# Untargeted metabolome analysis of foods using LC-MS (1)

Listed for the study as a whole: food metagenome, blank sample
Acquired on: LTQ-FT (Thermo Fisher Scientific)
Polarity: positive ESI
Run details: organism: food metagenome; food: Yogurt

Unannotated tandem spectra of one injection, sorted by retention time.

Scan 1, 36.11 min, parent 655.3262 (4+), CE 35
strong (>30%): 825.0942 796.1217 819.1058
medium (5-30%): 646.8450 637.9190 752.9401 1979.5492 642.2750 719.4493 790.0774 1990.5126 592.8215 618.8611
weak (<5%): 1986.9474 594.6954 956.4761 753.5718 1981.0433 747.1924 614.5912 640.1252

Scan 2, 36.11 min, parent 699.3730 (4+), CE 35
strong (>30%): 860.2455
medium (5-30%): 745.5865 854.4025 686.2054 769.3723 739.6290 798.2630
weak (<5%): 1972.2054

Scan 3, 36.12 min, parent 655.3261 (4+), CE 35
strong (>30%): 796.1506 825.1456 819.2038
medium (5-30%): 646.7574 1986.9601 637.9468 752.9487 1970.5040 1966.0569 1978.0497 719.3572 642.3004 592.8718 789.8993 1976.0323
weak (<5%): 614.5627 1874.0905 800.3753 797.1865 1996.4221 790.5286 619.1196

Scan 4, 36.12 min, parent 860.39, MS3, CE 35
strong (>30%): 755.3303
medium (5-30%): 848.4824 822.6524 798.2258 845.1722 749.2911 816.7069 786.8995 640.6693 812.5174 793.2589 788.7579 811.3226 779.6397 756.2640 316.1611
weak (<5%): 781.6539 807.7914 743.4507 844.5168 817.7725 751.3975

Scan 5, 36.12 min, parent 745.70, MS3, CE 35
strong (>30%): 640.6214
medium (5-30%): 678.5135 635.2701 730.3765 641.3864 707.9041 702.4053 734.3322 588.0190 668.9343 714.8725 731.8220
weak (<5%): 645.7766 612.9548 562.5231 316.3290

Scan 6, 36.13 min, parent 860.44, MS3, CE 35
strong (>30%): 755.4069 798.2314
medium (5-30%): 848.3456 793.0658 816.6586 749.5552 822.7011 845.1627 799.3323 640.5612 849.0494 787.4511 811.2922 839.7956 754.7725 790.0657
weak (<5%): 746.2042 777.5247 780.8028 622.3126 812.4763 757.3079

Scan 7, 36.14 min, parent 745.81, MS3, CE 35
strong (>30%): 640.5760 678.3152
medium (5-30%): 733.7277 629.4904 737.6605 634.4174 641.3615 701.9332 316.1479 716.7340 271.0021 686.7156 697.6719 711.7639
weak (<5%): 734.5053

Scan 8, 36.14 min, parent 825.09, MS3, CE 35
strong (>30%): 757.7082
medium (5-30%): 751.6266 813.0655 809.8018 599.5446 702.6771 793.5015 799.5595 786.3361 326.3695 743.3215 749.9022 813.6982 498.7585 749.1382 642.9547 795.8082
weak (<5%): 770.6816 748.0798 752.6296 811.0364 776.0748

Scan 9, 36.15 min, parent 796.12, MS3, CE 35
strong (>30%): 728.7178
medium (5-30%): 746.8362 780.5544 784.2352 752.2668 719.3223 708.6675 722.7100 757.7903 716.7081 720.8411 775.5526 714.5107 692.4991 720.1843 712.3748 753.2539
weak (<5%): 592.9644 599.7876 664.4012 735.3262 770.1771

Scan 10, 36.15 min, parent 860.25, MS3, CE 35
strong (>30%): 755.2405 749.3734
medium (5-30%): 822.6116 792.9598 798.0081 816.4971 839.2146 640.3826 777.1248 842.8019 786.9348 769.2083 745.9767 848.0792 845.1946 798.7894
weak (<5%): 741.5449 789.0353 605.1226 792.1078 812.6253 807.5286

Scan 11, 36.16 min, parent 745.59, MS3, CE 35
strong (>30%): 640.5877
medium (5-30%): 634.7776 678.1981 720.5571 426.3441 672.3570 702.0109 622.5455 316.1648
weak (<5%): 642.1033 733.9377 294.2242

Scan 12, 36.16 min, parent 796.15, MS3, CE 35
strong (>30%): 728.7676
medium (5-30%): 722.7175 779.9654 781.0634 719.3384 752.9398 599.6379 720.6942 729.8251 713.5823 717.6242 714.5135 724.5451 666.9188
weak (<5%): 735.4591 707.7583 762.0920 784.6426 786.7819 708.6808 660.5807 753.5762

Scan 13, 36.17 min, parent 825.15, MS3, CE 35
strong (>30%): 757.6594
medium (5-30%): 758.2882 599.6569 810.3897 752.4835 813.2958 751.6254 776.2921 784.7806 793.6326 737.9848 781.5566 786.3210 782.4643 643.3293 780.9111 702.5572 764.4786 762.9340 792.9512 747.2420 807.4682

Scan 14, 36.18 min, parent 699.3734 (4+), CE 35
strong (>30%): 860.3772
medium (5-30%): 745.6722 769.3926 854.5258 798.3730
weak (<5%): 739.8062 686.2077 861.2457 636.4202

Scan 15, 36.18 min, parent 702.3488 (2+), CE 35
strong (>30%): 692.6587 845.5228 684.3557 559.3621
medium (5-30%): 945.6477 619.8577 1256.5457 887.5906 693.5832 882.5228 459.3427 844.3959 627.2201 628.8477 541.3118 503.3398 726.5290 817.5228 627.9962 659.2852 669.5842 1016.4000

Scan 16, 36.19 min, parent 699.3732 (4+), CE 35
strong (>30%): 860.4577
medium (5-30%): 1984.5598 745.8660 854.5501 798.4723 739.8669 769.3422
weak (<5%): 686.2965 636.3619

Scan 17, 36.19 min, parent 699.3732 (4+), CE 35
strong (>30%): 860.2946
medium (5-30%): 745.5445 854.3312 769.2750 1945.9138 798.3080 1994.8153 686.1260
weak (<5%): 1970.4857 739.6577 1940.7911 674.1987 1983.8698 543.3648 953.7062

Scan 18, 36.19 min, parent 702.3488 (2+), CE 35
strong (>30%): 887.8517 845.4783 559.2618 619.8032 945.4522 684.5003 693.1461 817.8712 628.8493
medium (5-30%): 459.3524 1256.5494 844.4100 560.3857 541.2566 912.3191 1143.5021 620.4265 884.7388 982.9200 1118.4907 627.9700 757.4955

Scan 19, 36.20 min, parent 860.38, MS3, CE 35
strong (>30%): 755.4025 798.1974
medium (5-30%): 822.6481 793.0039 816.8442 848.5436 749.3794 789.1076 845.1767 842.5701 839.4573 792.2629 640.3432 750.2326 811.1459
weak (<5%): 316.3137 786.9474 823.9557 833.5401 763.4318 831.3782 622.3755

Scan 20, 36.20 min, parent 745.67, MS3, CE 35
strong (>30%): 640.6399
medium (5-30%): 634.7982 562.5068 731.0170 678.7337 667.6746 697.8599 679.7485 733.7549 696.2543 730.3218 509.0828 642.9499 406.1603 691.0588 712.3179 548.6627 510.4217 708.2570 684.8216
weak (<5%): 694.0170 686.9245

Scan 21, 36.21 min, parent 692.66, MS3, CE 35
strong (>30%): 660.4391 627.0129 661.0605
medium (5-30%): 683.7324 636.4451 661.7390 350.2531 652.0718 659.4601 451.1421 684.5598 368.1781 221.0441 627.9998
weak (<5%): 644.0148 604.6324 519.6663 239.4270 594.6531 530.3705 612.3022 611.3474

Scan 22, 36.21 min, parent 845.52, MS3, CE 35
strong (>30%): 662.4559 698.2560 680.4626 459.2642 827.3794 809.2700
medium (5-30%): 644.3671 567.2829 636.5475 386.9661 618.4538 482.1600 801.4924 560.5110 611.4412 395.2228 464.2979 782.3748 549.5768 362.2926 654.6982 441.2671

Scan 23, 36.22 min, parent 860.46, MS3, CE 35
strong (>30%): 755.3281
medium (5-30%): 848.3900 792.8741 822.5826 798.2488 816.7449 749.6060 789.1525 811.0884 845.3010 640.4535 745.3619 741.8508 787.4272 736.0729 849.3018 743.2630 845.9680
weak (<5%): 851.3350 817.3831 839.7241 799.1101

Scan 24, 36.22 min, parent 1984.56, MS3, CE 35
strong (>30%): 1951.8396 1975.8430
medium (5-30%): 1956.8550 1959.2617 1979.8875 1937.6250 1944.5662 1940.0601 1981.1760 1979.1091 1848.1353 1887.2180 1976.9304 1890.6487 1933.3171 1961.8367 1968.4355 1918.3740 1927.0320 1763.3208
weak (<5%): 1884.2844 1834.4355

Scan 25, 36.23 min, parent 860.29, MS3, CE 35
strong (>30%): 755.2664 798.2501
medium (5-30%): 749.4802 822.5986 793.0289 816.2888 848.4097 844.8702 789.0225 316.2325 777.3978 783.4694
weak (<5%): 664.2071 834.2999 810.5626 849.2180 640.5770 773.3038 824.5870 756.3168 797.6162 763.5305

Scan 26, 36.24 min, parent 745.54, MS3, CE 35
strong (>30%): 640.3991 733.7620 678.1808
medium (5-30%): 634.7847 730.5498 701.9808 689.9883 473.8246 641.4457 622.4946 630.6259 571.4379 728.3745
weak (<5%): 316.2326 298.3672 658.1472 643.4325

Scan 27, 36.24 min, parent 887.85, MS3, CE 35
strong (>30%): 811.7687 854.7731
medium (5-30%): 844.2737 821.0202 872.5065 843.2871 803.6426 815.4820 862.3572 831.2493 745.8565 768.2109 828.6340 720.5392 805.0484 817.0109 857.7820 838.1472 633.1580 706.8073 782.9867 549.8403

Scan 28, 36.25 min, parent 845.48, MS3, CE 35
strong (>30%): 662.3560 680.3002 698.4292 459.3962
medium (5-30%): 827.0372 809.4838 644.6407 464.3761 567.5013 387.3339 600.1154 652.5063 644.0001 395.4311 636.1063 827.8519 447.1497 597.3593 790.7718 801.2328 282.3444 611.1550

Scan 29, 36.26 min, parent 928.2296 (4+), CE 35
strong (>30%): 860.4443 1155.6646 1188.6702 891.7667
medium (5-30%): 1132.4960 867.0225 798.4737 989.1448 769.3530 745.7162 1954.3621 817.5389 1987.9574 1999.2748 886.8421 1983.5341 887.5074 862.1503 985.5218 1476.7335 983.2061 1290.1061

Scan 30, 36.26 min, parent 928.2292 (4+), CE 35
strong (>30%): 860.3651 1155.5205 1188.5618
medium (5-30%): 891.6323 1132.5558 798.3450 866.8454 769.2609 887.0105 1131.8821 745.6700 989.1341 955.3902 817.2518 1971.5872 985.5334 862.2707 844.7699 1906.2050
weak (<5%): 1995.7732 1476.5685 1318.3491

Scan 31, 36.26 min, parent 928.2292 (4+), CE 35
strong (>30%): 860.4589 1155.8829 1189.0691 891.7352
medium (5-30%): 798.4072 1188.4529 1132.7435 1132.0908 866.9620 989.1955 745.5993 887.2767 769.4476 1997.6951 955.5301 1155.2467 746.3137 1133.5437 985.4531 862.7297 1972.6702
weak (<5%): 1956.1823

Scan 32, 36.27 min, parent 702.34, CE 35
strong (>30%): 619.8198 559.2775 684.3358 628.8066 459.3921 692.4393 693.1723
medium (5-30%): 541.3082 560.3271 669.5883 610.8085 655.4041 492.8797 357.3286 661.0688 685.1058 503.2605 647.5152 646.7562 627.7680 622.9146 659.1349

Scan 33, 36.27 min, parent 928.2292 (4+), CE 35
strong (>30%): 860.2080 1995.4480 1188.2880 1155.3068
medium (5-30%): 1132.5741 891.4379 798.1801 1131.7770 769.1576 1925.0436 1967.7020 1969.7279 866.7215 745.5302 886.9718 985.1602 854.2130 988.9478 1476.6517 882.5164 739.5153 1289.8422

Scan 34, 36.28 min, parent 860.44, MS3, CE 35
strong (>30%): 755.2715
medium (5-30%): 755.9866 822.5624 749.4553 798.1243 848.5999 743.5197 830.6877 741.6752 843.4201 756.7455 792.4857 826.6982 640.5388 842.0916 804.5327 793.4949 789.2685 514.3913 845.7798 740.6037 731.3400

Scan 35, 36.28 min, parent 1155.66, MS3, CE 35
strong (>30%): 1050.6100 1044.5281
medium (5-30%): 1026.3788 959.5496 1140.5769 1038.5284 619.3850 953.9033 833.7828 1143.5867 1084.0398 1135.0056 1088.6194 987.7516 988.3833 1068.6501 1137.3383 984.3495 782.0449 1051.6552 345.2558 1082.7998

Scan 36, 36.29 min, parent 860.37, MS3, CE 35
strong (>30%): 755.2531 798.2476 848.3525
medium (5-30%): 749.4438 640.5126 793.1866 779.5508 845.1575 811.0853 816.6157 812.9796 743.2728 733.5933 750.0619 773.5816 316.1707 622.4127 846.0066 822.6773 788.8659 782.9694 763.6074

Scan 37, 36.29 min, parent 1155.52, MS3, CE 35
strong (>30%): 1050.4657
medium (5-30%): 1044.5613 1032.4304 988.2799 1048.2546 998.3154 622.4617 1106.1417 1051.4065 1098.0071 1065.2076 1115.0494
weak (<5%): 655.4622 1119.7164 1099.2622 1088.3240 789.9850 955.6823 703.7593 983.4098 890.1124 1053.2324

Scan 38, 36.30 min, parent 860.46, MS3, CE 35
strong (>30%): 755.5050 749.5656
medium (5-30%): 848.3790 793.2303 822.7114 845.2020 798.0244 798.6367 783.2607 812.7502 718.3878 788.2213 748.2947 846.6252 787.2980 839.3211
weak (<5%): 316.1307 426.3546 687.5501 658.1789 781.0768 562.7346

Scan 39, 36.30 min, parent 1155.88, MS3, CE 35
strong (>30%): 1050.4661
medium (5-30%): 1117.4800 1077.8667 1051.1610 949.5150 1044.9233 992.6440 1044.1084 1088.1820 1141.4102 1006.9441 1083.6025 1138.8320 1114.7224 1119.8765 968.5831 1035.3640 1140.3151 1098.1689 1120.6851 1118.1646 1097.1699

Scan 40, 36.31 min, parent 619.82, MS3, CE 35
strong (>30%): 559.3555 601.8616 588.9482 563.3810 503.8377 579.2057
medium (5-30%): 541.4309 554.2590 523.5729 592.7542 531.6423 373.4160 597.2419 610.8195 457.4194 328.0107 513.5058 369.1508 609.3598 512.9005 567.3409 575.6977

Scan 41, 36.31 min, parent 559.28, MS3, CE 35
strong (>30%): 541.3556
weak (<5%): 531.4741 523.2673

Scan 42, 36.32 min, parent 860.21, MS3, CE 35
strong (>30%): 755.3054 749.2023
medium (5-30%): 780.9473 779.6453 745.8906 845.0101 792.9582 798.1716 787.7022 691.9349 786.8638 842.3339 707.9500 822.5618 655.3375 808.6396 817.3483 711.5214 756.3960
weak (<5%): 763.6008 442.4930 848.5416

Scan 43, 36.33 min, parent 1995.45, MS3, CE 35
strong (>30%): 1992.8943 1942.0476 1930.0920 1989.2703 1988.2776 1979.1370 1990.6543 1956.7417 1984.6660
medium (5-30%): 1971.0344 1939.7219 1955.8843 1967.7485 1952.3528 1982.4292 1923.4644 1892.3950 1823.8208 1981.3416 1937.0366 1955.2437 1928.9490

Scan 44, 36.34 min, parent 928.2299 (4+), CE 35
strong (>30%): 860.4560 1155.5820 1188.6548
medium (5-30%): 1132.5449 891.7081 867.0547 798.3724 745.7928 1981.5912 887.2520 989.1059 862.5002 1131.7378 769.2706 1966.9869 1289.9562 817.4286 983.2702
weak (<5%): 1133.5331 985.4648 955.3718 1907.9388

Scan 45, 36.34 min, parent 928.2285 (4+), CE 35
strong (>30%): 860.3110 1188.4739 1155.4996
medium (5-30%): 798.2434 866.8654 891.6236 1132.5480 887.0208 769.3117 745.6660 1131.8643 1990.0115 989.0657 1963.7001 955.3389 985.5491 882.5902 1405.6097 862.4247 1997.5999 817.2059 1476.4994

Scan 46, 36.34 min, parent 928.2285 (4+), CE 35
strong (>30%): 860.5191 1188.6730 1155.7510
medium (5-30%): 891.7103 1132.5638 866.9927 769.5178 887.3041 798.3608 989.2361 746.1965 1961.2537 862.7038 1131.8533 745.5183 1133.6816 1476.6124 1990.8624 1975.9274 1289.9291 817.5013 985.3054

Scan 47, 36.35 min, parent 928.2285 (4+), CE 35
strong (>30%): 860.1735 1155.3315 1188.3684
medium (5-30%): 1132.4458 891.5346 1959.3801 1994.8704 798.1403 866.7953 745.5249 988.9736 1131.6525 1985.3424 769.2424 817.1680 887.1206 1289.7690 862.2976 1083.2544 1946.7279 1149.3557 1932.6539

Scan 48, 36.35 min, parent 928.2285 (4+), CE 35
strong (>30%): 860.6111 1188.8386 1155.8051 891.8975
medium (5-30%): 1132.5239 798.3936 867.0967 769.3900 860.0056 887.3654 745.7021 989.2012 1133.6085 955.5859 985.5125 817.5667 746.4020
weak (<5%): 862.6573 983.3863 1975.6869 1960.6503 739.8798

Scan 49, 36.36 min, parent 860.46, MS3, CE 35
strong (>30%): 755.2988 822.7155 749.2621
medium (5-30%): 798.0653 816.7704 798.6885 793.1014 812.2596 769.6392 849.1138 845.7783 359.4471 587.4927 840.0857 756.1801 844.8869
weak (<5%): 833.4476 685.8611 562.4310 786.9538 821.1463 640.2268

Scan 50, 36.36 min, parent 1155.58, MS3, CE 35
strong (>30%): 1050.6096 1044.5773
medium (5-30%): 1088.3721 1131.6619 1137.4108 1117.9728 676.1852 1142.3130 966.6947 1027.0129 936.1213 1143.3761 1140.2291 1090.8088 751.7684 1047.9271 1125.3022 509.3329 1100.1509 1092.7211 984.3810 991.9249

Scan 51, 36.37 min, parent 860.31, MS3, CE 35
strong (>30%): 755.2598 822.7340
medium (5-30%): 798.2726 749.4191 845.5429 792.9920 839.6892 789.5270 848.3626 754.3567 631.5876 829.4478 733.6751 721.5765 687.2487 842.4688 812.5557
weak (<5%): 816.8463 840.6752 771.9349 453.0480 834.8298

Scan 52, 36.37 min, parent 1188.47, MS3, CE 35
strong (>30%): 1083.4841
medium (5-30%): 1111.9722 1170.5789 1062.9679 1077.4115 1121.4016 1096.9586 1097.5726 1078.0256 908.2687 782.2870 780.8285 1151.3293 1046.0630 1150.2828 1030.7960 599.1916 840.6362 527.7519 894.3373 1165.0876 562.5446

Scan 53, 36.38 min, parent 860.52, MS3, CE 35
strong (>30%): 755.2557 756.0091 798.6973
medium (5-30%): 822.8502 797.9298 749.5760 773.6395 848.6923 844.7278 793.7105 792.1633 748.7151 787.1262 316.0868 845.4471 794.3148 839.4147 783.4891 817.7923 764.1022 777.6127 816.2999

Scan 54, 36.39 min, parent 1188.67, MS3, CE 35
strong (>30%): 1083.5032 1121.3151 1089.7764
medium (5-30%): 998.1289 798.1144 1091.4938 1077.9384 985.5719 816.7372 1170.2897 1132.2297 984.2415 1039.1573 781.2990 1151.0957 495.4313 920.6584 1097.8264 1041.0693 986.8080 1035.5581 1074.5500

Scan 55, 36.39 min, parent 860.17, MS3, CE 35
strong (>30%): 755.2551 822.3572 793.1240 798.4618 816.7806
medium (5-30%): 640.5950 833.8011 777.0948 782.6094 756.9713 848.3575 612.3939 749.2374 739.5815 825.6793 797.2064 763.1517 842.6286 756.1895 845.3177 780.7195 706.3406

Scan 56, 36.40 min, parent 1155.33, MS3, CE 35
strong (>30%): 1050.3140
medium (5-30%): 1058.4489 875.9766 1127.7773 622.7189 1076.1475 1082.9766 1116.0662 929.6608 1034.6843 936.0649 892.2185 1088.0887 1045.9221 711.3167 1105.2310 808.8792 1136.5048 1139.7510 925.3348 786.3779 1132.1304

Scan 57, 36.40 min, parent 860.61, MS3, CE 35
strong (>30%): 755.4874 798.4053
medium (5-30%): 793.3329 816.8729 823.1114 792.4734 848.5558 822.3602 749.2665 799.1941 849.2143 819.7989 763.5904 844.9240 811.5380 769.3986 787.4319 693.4994 837.1154 640.5446
weak (<5%): 845.6199 843.5612

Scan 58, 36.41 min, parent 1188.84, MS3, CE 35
strong (>30%): 1083.6567
medium (5-30%): 1077.8716 980.6388 1071.2744 1174.1210 1119.7408 1167.9404 1072.1588 953.5715
weak (<5%): 1096.1841 1097.3029 1170.8718 812.1842 612.4297 509.3592

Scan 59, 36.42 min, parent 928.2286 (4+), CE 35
strong (>30%): 860.4387 1155.6853 1188.6111
medium (5-30%): 1132.3737 891.7047 1998.6803 866.9038 989.2411 798.2867 769.4297 745.7535 887.5516 886.8863 985.5485 882.6414 1133.4886 1290.1027 746.3976
weak (<5%): 983.2275 1149.7285 817.2940 1981.5624

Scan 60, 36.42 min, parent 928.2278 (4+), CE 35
strong (>30%): 860.2797 1155.4474 1188.5601 891.6085
medium (5-30%): 1962.9940 1132.6250 1994.9749 745.9368 866.8178 887.0932 1131.8809 988.9992 798.2458 769.3025 985.5071 862.3853 817.4592 1289.9120 955.2588 739.7349 1405.6572 1476.7213

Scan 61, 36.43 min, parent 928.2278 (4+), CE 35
strong (>30%): 860.4745 1155.7495 1188.6851
medium (5-30%): 891.8100 1132.5928 798.4245 867.1830 989.2166 1993.2107 745.7082 1131.9664 1133.5175 862.4366 1189.4531 746.4189 887.5508 769.1358 769.7404 955.6906 1149.9681
weak (<5%): 1968.3093 817.3445

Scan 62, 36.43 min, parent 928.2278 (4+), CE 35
strong (>30%): 860.1854 1155.3390 1188.3340 1973.7463 1132.5118
medium (5-30%): 891.4919 1985.5028 798.0963 1131.7994 769.2167 1975.4427 886.9265 988.9330 1981.5208 745.5938 866.6209 1970.2697 1405.5360 1149.3842 1991.9807 1289.5846 1990.7781

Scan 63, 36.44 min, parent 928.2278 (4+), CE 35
strong (>30%): 860.4051 1155.8196 891.8955 861.0239 1189.1714 1132.5715
medium (5-30%): 1188.5509 798.6204 769.4859 866.8959 887.3513 862.6277 746.1985 989.1604 745.5954 817.5398 955.5845 1133.6427 1290.1488 985.5012 1998.7863 1977.2115
